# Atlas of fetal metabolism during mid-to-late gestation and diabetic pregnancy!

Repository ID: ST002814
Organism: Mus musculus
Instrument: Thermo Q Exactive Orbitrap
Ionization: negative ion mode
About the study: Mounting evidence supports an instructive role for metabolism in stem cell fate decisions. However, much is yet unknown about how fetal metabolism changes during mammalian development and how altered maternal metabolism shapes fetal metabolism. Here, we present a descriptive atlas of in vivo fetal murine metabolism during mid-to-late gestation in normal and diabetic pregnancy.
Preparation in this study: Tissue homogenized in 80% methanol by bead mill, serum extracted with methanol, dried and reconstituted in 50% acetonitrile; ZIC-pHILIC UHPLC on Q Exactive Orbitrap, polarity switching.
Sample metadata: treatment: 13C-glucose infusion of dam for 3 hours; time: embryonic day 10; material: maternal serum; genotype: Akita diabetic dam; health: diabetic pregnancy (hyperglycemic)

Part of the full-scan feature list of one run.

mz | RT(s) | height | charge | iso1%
361.062 | 388 | 4.4e4 | - | -
251.002 | 388 | 4.2e4 | - | -
257.923 | 388 | 3.1e4 | - | -
166.956 | 388 | 3.0e4 | - | -
194.939 | 388 | 2.9e4 | - | -
140.976 | 388 | 2.5e4 | - | -
307.070 | 388 | 2.2e4 | - | -
230.015 | 388 | 2.1e4 | - | -
184.895 | 388 | 2.0e4 | - | -
290.028 | 388 | 1.7e4 | - | -
127.050 | 388 | 1.6e4 | - | -
185.153 | 388 | 1.6e4 | - | -
102.054 | 391 | 5.4e5 | 1 | 4
78.917 | 391 | 5.3e5 | - | -
331.052 | 391 | 1.4e5 | - | -
183.026 | 391 | 9.9e4 | - | -
182.956 | 391 | 8.6e4 | - | -
359.046 | 391 | 6.7e4 | - | -
166.960 | 391 | 4.8e4 | - | -
184.933 | 391 | 4.0e4 | - | -
185.026 | 391 | 3.7e4 | - | -
184.952 | 391 | 3.2e4 | - | -
95.004 | 391 | 3.1e4 | - | -
202.034 | 391 | 2.1e4 | - | -
94.976 | 391 | 1.7e4 | - | -
142.916 | 394 | 3.6e5 | - | -
140.918 | 394 | 3.3e5 | - | -
197.021 | 394 | 3.2e5 | - | -
332.858 | 394 | 1.4e5 | - | -
330.860 | 394 | 1.4e5 | - | -
253.882 | 394 | 1.0e5 | - | -
182.987 | 394 | 9.8e4 | - | -
191.055 | 394 | 7.4e4 | - | -
378.107 | 394 | 6.4e4 | - | -
333.067 | 394 | 5.9e4 | - | -
318.000 | 394 | 5.9e4 | - | -
316.002 | 394 | 5.6e4 | - | -
246.960 | 394 | 4.2e4 | - | -
182.996 | 394 | 4.1e4 | - | -
413.070 | 394 | 4.1e4 | - | -
326.090 | 394 | 2.9e4 | - | -
182.949 | 394 | 2.0e4 | - | -
245.042 | 397 | 3.6e5 | - | -
205.036 | 397 | 2.6e5 | - | -
224.978 | 397 | 2.4e5 | - | -
214.955 | 397 | 2.2e5 | - | -
216.953 | 397 | 2.0e5 | - | -
255.880 | 397 | 9.6e4 | - | -
167.077 | 397 | 9.4e4 | - | -
214.782 | 397 | 9.2e4 | - | -
279.003 | 397 | 9.0e4 | - | -
230.968 | 397 | 8.9e4 | - | -
216.779 | 397 | 8.6e4 | - | -
135.011 | 397 | 7.7e4 | - | -
256.878 | 397 | 6.8e4 | - | -
135.070 | 397 | 4.5e4 | - | -
211.000 | 397 | 4.3e4 | - | -
135.033 | 397 | 4.0e4 | - | -
167.048 | 397 | 3.8e4 | - | -
154.016 | 397 | 3.4e4 | - | -
207.050 | 397 | 3.1e4 | - | -
196.073 | 397 | 3.0e4 | - | -
347.083 | 397 | 2.8e4 | - | -
279.051 | 397 | 2.5e4 | - | -
362.044 | 397 | 2.2e4 | - | -
149.044 | 401 | 3.8e5 | 1 | 8
411.081 | 401 | 3.7e5 | - | -
139.042 | 401 | 2.9e5 | - | -
168.017 | 401 | 2.5e5 | - | -
171.065 | 401 | 9.9e4 | - | -
176.903 | 401 | 8.0e4 | - | -
305.044 | 401 | 7.4e4 | - | -
174.905 | 401 | 7.4e4 | - | -
124.013 | 401 | 5.5e4 | - | -
253.018 | 401 | 5.2e4 | - | -
272.053 | 401 | 5.2e4 | - | -
433.062 | 401 | 4.0e4 | - | -
330.917 | 404 | 4.4e5 | 1 | 30
312.907 | 404 | 2.9e5 | 1 | 23
202.996 | 404 | 2.3e5 | - | -
239.114 | 404 | 1.7e5 | - | -
239.002 | 404 | 1.7e5 | - | -
130.956 | 404 | 1.6e5 | - | -
306.011 | 404 | 1.2e5 | - | -
269.014 | 404 | 1.1e5 | - | -
329.921 | 404 | 1.0e5 | - | -
167.027 | 404 | 9.7e4 | - | -
267.017 | 404 | 9.6e4 | - | -
376.864 | 404 | 8.7e4 | - | -
204.993 | 404 | 8.0e4 | - | -
374.867 | 404 | 7.6e4 | - | -
282.118 | 404 | 7.4e4 | - | -
80.964 | 404 | 7.0e4 | - | -
132.953 | 404 | 5.8e4 | - | -
347.964 | 404 | 5.5e4 | - | -
187.090 | 404 | 5.2e4 | - | -
198.830 | 404 | 4.8e4 | - | -
323.077 | 404 | 4.5e4 | - | -
320.091 | 404 | 4.3e4 | - | -
152.850 | 404 | 4.1e4 | - | -
